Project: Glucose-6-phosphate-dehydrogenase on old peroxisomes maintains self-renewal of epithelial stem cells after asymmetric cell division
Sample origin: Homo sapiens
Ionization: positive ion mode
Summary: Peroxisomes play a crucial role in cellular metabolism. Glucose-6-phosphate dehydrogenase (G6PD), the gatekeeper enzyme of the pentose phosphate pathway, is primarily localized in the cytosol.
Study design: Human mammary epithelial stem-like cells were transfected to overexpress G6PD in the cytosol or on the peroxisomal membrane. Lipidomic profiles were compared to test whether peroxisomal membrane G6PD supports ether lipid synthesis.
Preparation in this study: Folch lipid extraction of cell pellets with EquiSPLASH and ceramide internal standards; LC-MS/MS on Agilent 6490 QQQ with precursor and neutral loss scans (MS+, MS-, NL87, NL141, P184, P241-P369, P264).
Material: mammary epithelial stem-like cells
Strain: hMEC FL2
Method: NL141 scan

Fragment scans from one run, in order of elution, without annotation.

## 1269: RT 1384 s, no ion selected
strong (>30%): 634.500 664.100 678.900 704.300 708.500 711.600 718.300 719.500 723.300 724.900 728.600 738.100 745.400 746.600 748.200 765.500 797.200 812.000 841.600 871.100

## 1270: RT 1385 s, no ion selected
strong (>30%): 718.300 746.100 746.700 747.500 756.600
medium (5-30%): 630.300 645.200 660.100 674.800 689.600 694.900 704.400 711.700 734.100 744.400 807.900 822.800 827.800 837.500 852.300

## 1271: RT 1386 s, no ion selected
strong (>30%): 641.100 685.500 700.300 705.500 711.600 715.100 719.100 730.100 744.200 746.700 747.400 774.300 789.100 794.300 803.900 811.000 825.600 833.400 838.500 877.800

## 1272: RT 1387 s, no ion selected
strong (>30%): 622.300 637.200 651.900 666.700 681.500 706.900 711.000 725.800 728.600 740.600 744.100 744.800 745.800 746.600 785.000 799.800 814.600 829.500 844.200 849.400

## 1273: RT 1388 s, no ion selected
strong (>30%): 633.100 677.500 692.200 707.000 718.000 719.700 744.600 745.200 746.100 747.200 751.400 765.900 771.200 773.900 781.000 794.300 830.500 840.200 855.000 869.700

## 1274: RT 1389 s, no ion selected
strong (>30%): 716.700 719.800 746.100 803.500
medium (5-30%): 629.000 643.900 658.600 663.800 673.400 678.600 688.200 693.400 717.700 737.700 747.300 762.100 767.300 791.700 806.500 866.800

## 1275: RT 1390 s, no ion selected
strong (>30%): 624.800 669.300 690.100 711.800 718.500 728.700 743.300 746.600 747.700 748.400 758.100 772.800 777.000 778.100 784.100 787.700 817.200 832.100 846.900 861.600

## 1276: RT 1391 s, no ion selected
strong (>30%): 711.100 711.800 716.500 718.500 719.700 743.900 744.400 746.600 794.700
medium (5-30%): 620.800 626.000 650.300 670.300 709.600 724.300 745.500 783.500 813.200 827.900 872.300

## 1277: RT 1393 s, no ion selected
strong (>30%): 631.500 636.700 661.100 690.700 691.400 705.500 711.700 712.200 720.300 740.600 744.400 745.900 746.500 747.600 749.900 760.400 772.100 794.300 804.700 869.300

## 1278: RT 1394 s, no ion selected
strong (>30%): 652.800 657.000 686.600 702.000 711.900 719.400 731.000 745.800 746.600 756.400 760.600 765.900 790.100 803.600 805.000 819.700 839.700 849.400 858.900 859.900

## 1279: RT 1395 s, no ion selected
strong (>30%): 623.400 628.500 633.900 638.200 653.000 667.700 697.300 719.400 726.900 741.600 747.500 756.400 771.300 772.500 786.100 800.100 830.600 833.000 845.300 860.100

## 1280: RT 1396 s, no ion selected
strong (>30%): 693.300 698.400 708.100 711.200 712.000 716.700 719.600 734.700 737.700 742.300 744.000 745.500 746.700 747.500 752.400 762.100 767.200 782.000 826.400 851.800
